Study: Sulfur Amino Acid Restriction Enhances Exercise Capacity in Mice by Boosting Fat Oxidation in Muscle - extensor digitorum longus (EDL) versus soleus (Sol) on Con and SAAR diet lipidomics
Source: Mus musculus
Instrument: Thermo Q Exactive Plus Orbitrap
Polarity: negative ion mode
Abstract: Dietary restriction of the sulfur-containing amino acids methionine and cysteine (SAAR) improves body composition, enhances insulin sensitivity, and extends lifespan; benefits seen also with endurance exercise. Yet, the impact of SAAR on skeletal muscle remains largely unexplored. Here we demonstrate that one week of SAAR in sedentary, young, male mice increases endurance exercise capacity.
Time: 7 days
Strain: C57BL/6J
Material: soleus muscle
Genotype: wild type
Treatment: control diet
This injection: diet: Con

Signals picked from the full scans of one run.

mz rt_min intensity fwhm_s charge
511.232 6.04 4.7e5 64 -
403.018 6.04 4.2e5 10 -
287.129 6.04 2.1e5 17 -
385.188 6.04 1.3e5 41 -
237.113 6.04 1.2e5 39 -
333.171 6.04 1.1e5 22 -
536.236 6.04 1.1e5 17 -
423.179 6.04 1.0e5 20 -
520.285 6.04 1.0e5 21 -
518.270 6.04 9.9e4 15 -
405.015 6.06 4.2e5 8 -
435.260 6.06 1.9e5 31 -
419.266 6.06 1.3e5 18 -
339.145 6.06 1.0e5 35 -
211.098 6.09 2.2e5 24 -
273.171 6.09 1.9e5 39 -
303.161 6.09 1.4e5 17 -
361.166 6.09 1.2e5 14 -
329.140 6.11 2.4e5 22 -
331.156 6.11 2.1e5 18 -
461.276 6.11 1.3e5 18 -
212.137 6.11 1.2e5 13 -
235.098 6.13 2.7e5 36 -
201.150 6.13 2.5e5 13 -
255.088 6.13 1.1e5 8 -
207.103 6.13 9.9e4 6 -
313.166 6.16 1.9e5 42 -
671.351 6.18 1.5e5 14 -
629.286 6.18 1.2e5 24 -
293.140 6.18 1.1e5 20 -
687.301 6.23 2.8e5 48 -
785.418 6.23 2.1e5 21 -
475.983 6.25 5.7e5 18 -
473.986 6.25 5.5e5 18 -
221.082 6.25 4.3e5 22 -
951.466 6.25 3.7e5 10 -
727.376 6.25 3.3e5 50 -
345.229 6.25 2.7e5 42 -
685.330 6.25 2.6e5 14 -
674.288 6.25 2.4e5 15 -
403.234 6.25 1.9e5 59 -
259.155 6.25 1.8e5 35 -
801.413 6.25 1.8e5 38 -
317.161 6.25 1.5e5 46 -
453.190 6.27 7.2e5 29 1
709.366 6.27 7.1e5 25 1
503.250 6.27 7.0e5 49 -
255.160 6.27 6.4e5 36 -
573.233 6.27 5.8e5 20 -
613.265 6.27 5.0e5 42 1
839.368 6.27 4.9e5 10 -
611.293 6.27 4.9e5 20 -
490.018 6.27 4.9e5 11 -
783.403 6.27 3.8e5 25 1
600.251 6.27 3.7e5 24 -
647.269 6.27 3.7e5 10 -
510.219 6.27 3.2e5 31 -
411.179 6.27 3.0e5 11 -
425.219 6.27 2.7e5 39 -
599.287 6.27 2.6e5 60 -
357.135 6.27 2.1e5 8 -
610.063 6.27 2.0e5 14 -
575.229 6.27 2.0e5 13 -
480.209 6.27 1.7e5 24 -
297.135 6.27 1.6e5 37 -
285.171 6.30 8.1e5 20 -
537.256 6.30 7.1e5 15 -
577.287 6.30 6.8e5 69 -
792.351 6.30 5.6e5 10 -
492.015 6.30 4.4e5 10 -
711.381 6.30 3.2e5 36 -
642.299 6.30 3.0e5 57 -
816.160 6.30 2.9e5 7 -
698.327 6.30 2.9e5 36 -
593.318 6.30 2.9e5 63 -
689.317 6.30 2.8e5 39 -
547.311 6.30 2.7e5 57 -
667.318 6.30 2.7e5 46 -
707.350 6.30 2.7e5 45 -
459.225 6.30 2.6e5 70 -
767.370 6.30 2.4e5 43 -
818.158 6.30 2.4e5 7 -
727.335 6.30 2.2e5 26 -
709.328 6.30 2.0e5 21 -
861.434 6.32 7.2e5 13 1
463.220 6.32 7.0e5 15 -
711.344 6.32 6.4e5 22 -
653.340 6.32 5.6e5 53 -
557.238 6.32 4.6e5 62 -
637.344 6.32 4.6e5 48 1
593.282 6.32 4.5e5 46 -
341.161 6.32 4.3e5 31 -
693.334 6.32 3.7e5 40 -
633.313 6.32 3.3e5 39 -
745.342 6.32 3.2e5 20 -
327.182 6.32 3.1e5 56 -
737.323 6.32 3.0e5 10 -
679.319 6.32 3.0e5 42 -
631.275 6.32 2.8e5 59 -
640.285 6.32 2.7e5 62 -
429.250 6.32 2.6e5 68 -
579.267 6.32 2.6e5 78 -
476.259 6.32 2.5e5 60 -
561.255 6.32 2.4e5 25 -
501.193 6.32 2.3e5 17 -
635.292 6.32 2.3e5 26 -
643.274 6.32 2.2e5 17 -
772.365 6.32 2.0e5 14 -
541.224 6.32 1.8e5 20 -
579.303 6.34 8.1e5 60 1
635.329 6.34 8.1e5 26 1
499.196 6.34 7.3e5 21 -
742.123 6.34 7.1e5 11 -
744.120 6.34 6.0e5 11 -
539.227 6.34 5.7e5 41 -
563.307 6.34 5.3e5 63 -
519.245 6.34 4.8e5 64 -
663.285 6.34 4.5e5 11 -
257.140 6.34 4.3e5 46 -
785.380 6.34 4.1e5 18 1
526.214 6.34 4.1e5 15 -
693.371 6.34 3.9e5 33 1
795.439 6.34 3.5e5 8 -
609.313 6.34 3.4e5 71 -
559.276 6.34 3.1e5 35 -
935.470 6.34 3.0e5 10 -
608.337 6.34 2.6e5 39 -
523.238 6.34 2.6e5 20 -
626.305 6.34 2.4e5 46 -
825.372 6.34 2.3e5 7 -
645.312 6.34 2.3e5 18 -
515.249 6.34 2.2e5 53 -
781.387 6.34 2.1e5 43 -
329.161 6.34 2.1e5 53 -
746.118 6.34 2.0e5 7 -
501.234 6.34 1.6e5 10 -
561.292 6.36 7.2e5 32 -
597.270 6.36 4.7e5 22 1
671.307 6.36 4.4e5 19 1
823.372 6.36 3.7e5 10 -
605.281 6.36 3.0e5 45 -
767.407 6.36 3.0e5 32 -
859.417 6.36 2.3e5 8 -
596.299 6.36 2.2e5 53 -
723.345 6.36 2.1e5 25 -
255.124 6.36 2.0e5 64 -
695.386 6.36 2.0e5 21 -
751.413 6.36 1.7e5 7 -
801.370 6.36 1.6e5 8 -
721.402 6.39 8.8e5 10 1
637.308 6.39 8.6e5 19 1
668.086 6.39 7.1e5 13 1
399.239 6.39 4.9e5 47 -
619.334 6.39 4.3e5 33 -
677.340 6.39 3.6e5 46 -
658.293 6.39 3.3e5 42 -
443.229 6.39 3.2e5 64 -
553.249 6.39 2.8e5 6 -
566.246 6.39 2.8e5 34 -
653.299 6.39 2.4e5 39 -
712.346 6.39 2.4e5 22 -
677.375 6.39 2.3e5 36 -
672.080 6.39 2.3e5 6 -
695.275 6.39 2.1e5 7 -
305.140 6.39 1.7e5 8 -
487.256 6.41 6.8e5 22 1
427.234 6.41 5.2e5 19 -
541.243 6.41 4.2e5 62 -
619.296 6.41 3.7e5 35 -
776.355 6.41 3.2e5 13 -
649.308 6.41 3.1e5 42 -
529.264 6.41 3.1e5 39 -
603.338 6.41 3.0e5 36 -
621.239 6.41 2.8e5 8 -
573.291 6.41 2.7e5 43 -
617.317 6.41 2.7e5 46 -
337.239 6.41 2.6e5 8 -
721.328 6.41 2.1e5 13 -
702.319 6.43 8.6e5 14 1
511.276 6.43 8.5e5 11 -
227.129 6.43 6.6e5 39 -
286.145 6.43 5.7e5 11 -
545.259 6.43 4.0e5 33 -
585.310 6.43 3.2e5 7 -
596.257 6.43 2.0e5 28 -
839.428 6.43 1.9e5 8 -
465.190 6.43 1.9e5 10 -
493.266 6.46 9.3e5 22 1
563.272 6.46 8.7e5 56 1
461.240 6.46 7.7e5 63 -
425.159 6.46 5.3e5 11 -
283.155 6.46 4.9e5 73 -
506.012 6.46 4.2e5 10 -
508.010 6.46 3.9e5 8 -
597.313 6.46 3.2e5 28 -
385.224 6.46 3.0e5 61 -
479.251 6.46 2.9e5 19 -
735.381 6.46 2.8e5 60 -
691.356 6.46 2.7e5 47 -
621.349 6.46 2.6e5 45 -
523.232 6.46 2.6e5 18 -
807.376 6.46 2.5e5 7 -
271.155 6.46 2.5e5 64 -
575.271 6.46 2.5e5 43 -
569.239 6.46 2.3e5 25 -
513.269 6.46 2.3e5 56 -
577.323 6.46 2.3e5 53 -
529.242 6.46 2.2e5 48 -
417.250 6.46 2.2e5 61 -
726.130 6.46 2.2e5 7 -
771.363 6.46 2.2e5 13 -
485.239 6.46 2.1e5 74 -
771.402 6.48 8.2e5 17 1
531.281 6.48 7.1e5 36 1
489.235 6.48 6.8e5 56 -
523.276 6.48 6.3e5 18 -
355.213 6.48 6.1e5 39 -
733.343 6.48 5.5e5 14 -
445.245 6.48 4.6e5 28 -
489.271 6.48 4.5e5 80 -
459.261 6.48 4.5e5 56 -
507.281 6.48 4.3e5 32 -
845.438 6.48 4.3e5 21 -
545.297 6.48 3.9e5 38 -
457.245 6.48 3.9e5 35 -
501.271 6.48 3.7e5 46 -
265.108 6.48 3.7e5 14 -
663.324 6.48 3.6e5 47 -
603.301 6.48 3.5e5 45 -
589.286 6.48 3.4e5 40 -
551.307 6.48 3.4e5 45 -
547.253 6.48 3.2e5 7 -
287.187 6.48 3.0e5 40 -
503.287 6.48 3.0e5 50 -
606.321 6.48 2.9e5 42 -
371.208 6.48 2.8e5 70 -
249.113 6.48 2.8e5 31 -
429.214 6.48 2.8e5 73 -
401.219 6.48 2.7e5 86 -
355.177 6.48 2.5e5 80 -
399.203 6.48 2.5e5 77 -
299.150 6.48 2.5e5 81 -
427.175 6.48 2.5e5 7 -
639.282 6.48 2.2e5 18 -
469.245 6.48 2.2e5 50 -
562.296 6.48 2.2e5 22 -
809.380 6.48 2.2e5 11 -
565.323 6.48 2.0e5 45 -
557.297 6.48 1.9e5 40 -
461.277 6.48 1.9e5 40 -
841.443 6.48 1.8e5 20 -
669.292 6.48 1.8e5 18 -
437.240 6.50 7.9e5 11 -
659.308 6.50 7.6e5 19 1
473.240 6.50 7.5e5 28 -
323.150 6.50 6.6e5 14 -
339.218 6.50 5.0e5 61 -
697.328 6.50 4.6e5 28 -
351.182 6.50 4.5e5 26 -
449.240 6.50 4.3e5 18 -
473.216 6.50 4.3e5 11 -
237.113 6.50 4.2e5 13 -
357.229 6.50 4.0e5 67 -
686.325 6.50 3.9e5 35 1
610.273 6.50 3.8e5 29 -
477.271 6.50 3.8e5 62 -
594.050 6.50 3.5e5 7 -
325.145 6.50 3.5e5 10 -
647.365 6.50 3.5e5 27 -
735.343 6.50 3.2e5 25 -
596.047 6.50 3.2e5 7 -
765.392 6.50 2.5e5 46 -
581.317 6.50 2.5e5 14 -
760.361 6.50 2.4e5 13 -
543.281 6.50 2.3e5 46 -
716.336 6.50 2.3e5 46 -
221.118 6.50 2.1e5 10 -
317.140 6.50 1.9e5 6 -
313.202 6.53 7.8e5 18 -
383.172 6.53 4.5e5 10 -
479.214 6.53 4.5e5 8 -
315.182 6.53 4.4e5 39 -
687.361 6.53 4.2e5 8 -
415.234 6.53 3.5e5 85 -
419.230 6.53 3.2e5 70 -
661.345 6.53 3.1e5 47 -
586.273 6.53 3.0e5 32 -
991.497 6.53 3.0e5 13 -
569.316 6.53 2.3e5 10 -
594.279 6.53 2.3e5 46 -
717.347 6.53 2.0e5 31 -
493.581 6.53 2.0e5 6 -
349.166 6.53 1.7e5 8 -
583.254 6.55 6.6e5 26 1
917.460 6.55 6.4e5 17 1
681.370 6.55 5.6e5 39 1
371.244 6.55 4.3e5 36 -
409.224 6.55 3.4e5 35 -
359.208 6.55 3.2e5 35 -
485.217 6.55 2.3e5 18 -
512.235 6.55 2.1e5 11 -
509.260 6.55 2.1e5 7 -
335.149 6.55 2.1e5 7 -
773.373 6.55 2.0e5 35 -
499.255 6.55 1.8e5 18 -
513.229 6.55 1.7e5 14 -
331.156 6.55 1.5e5 8 -
641.297 6.57 4.9e5 45 -
901.465 6.57 4.1e5 25 1
755.407 6.57 4.0e5 28 -
879.398 6.57 3.5e5 14 -
267.124 6.57 3.3e5 25 -
433.246 6.57 2.9e5 71 -
387.204 6.57 2.8e5 64 -
381.193 6.57 2.7e5 46 -
975.502 6.57 2.5e5 13 -
559.313 6.57 2.4e5 60 -
793.386 6.57 2.4e5 29 -
829.442 6.57 2.3e5 17 -
705.371 6.57 2.3e5 60 -
337.166 6.57 2.2e5 60 -
471.224 6.57 1.8e5 19 -
543.318 6.57 1.8e5 45 -
517.266 6.60 6.3e5 39 -
295.192 6.60 6.2e5 27 -
265.181 6.60 4.4e5 27 -
747.320 6.60 3.9e5 19 -
397.224 6.60 3.3e5 57 -
587.306 6.60 3.3e5 39 -
509.216 6.60 3.2e5 59 -
413.219 6.60 2.9e5 88 -
587.266 6.60 2.6e5 55 -
341.103 6.60 2.5e5 6 -
491.287 6.60 2.4e5 46 -
501.308 6.60 2.3e5 54 -
605.318 6.62 8.3e5 46 -
755.371 6.62 7.2e5 15 1
275.166 6.62 7.1e5 14 -
827.429 6.62 6.8e5 25 1
411.239 6.62 5.1e5 31 -
663.360 6.62 4.6e5 47 -
612.289 6.62 4.3e5 40 -
421.245 6.62 3.3e5 24 -
443.266 6.62 3.0e5 50 -
219.103 6.62 2.7e5 11 -
832.382 6.62 2.3e5 13 -
361.143 6.62 2.0e5 7 -
425.255 6.62 2.0e5 52 -
749.398 6.62 1.9e5 22 -
253.827 6.62 1.6e5 77 -
607.334 6.64 7.4e5 40 -
533.297 6.64 7.2e5 39 1
585.270 6.64 6.8e5 36 -
805.363 6.64 6.4e5 15 1
495.281 6.64 4.5e5 15 -
313.166 6.64 3.9e5 29 -
311.169 6.64 3.1e5 8 -
379.177 6.64 2.8e5 33 -
723.381 6.64 2.3e5 45 -
363.204 6.64 2.2e5 7 -
899.449 6.64 1.9e5 15 -
793.423 6.64 1.9e5 39 -
373.224 6.64 1.8e5 18 -
711.380 6.64 1.7e5 11 -
724.343 6.64 1.5e5 34 -
673.285 6.67 7.4e5 15 1
770.391 6.67 5.9e5 18 -
341.197 6.67 4.6e5 57 -
357.192 6.67 4.1e5 76 -
739.375 6.67 3.4e5 40 1
647.329 6.67 3.3e5 57 -
455.266 6.67 3.0e5 56 -
700.305 6.67 2.7e5 31 -
329.197 6.67 2.6e5 49 -
643.310 6.67 2.4e5 40 -
293.140 6.67 2.3e5 57 -
325.185 6.67 2.1e5 6 -
645.311 6.67 2.1e5 14 -
258.819 6.67 2.0e5 67 -
596.293 6.67 2.0e5 18 -
421.226 6.67 2.0e5 7 -
670.332 6.67 1.9e5 52 -
237.186 6.67 1.9e5 6 -
527.286 6.67 1.8e5 25 -
703.356 6.67 1.8e5 18 -
680.318 6.67 1.4e5 13 -
223.840 6.67 1.4e5 28 -
731.327 6.69 8.9e5 15 1
325.166 6.69 7.9e5 47 1
715.332 6.69 5.0e5 38 -
758.347 6.69 5.0e5 14 1
301.166 6.69 4.8e5 22 -
435.224 6.69 4.6e5 11 -
589.323 6.69 4.4e5 46 1
413.255 6.69 4.0e5 38 -
270.208 6.69 3.7e5 10 -
515.286 6.69 3.6e5 47 -
751.376 6.69 3.1e5 46 -
668.315 6.69 2.9e5 49 -
699.337 6.69 2.9e5 40 -
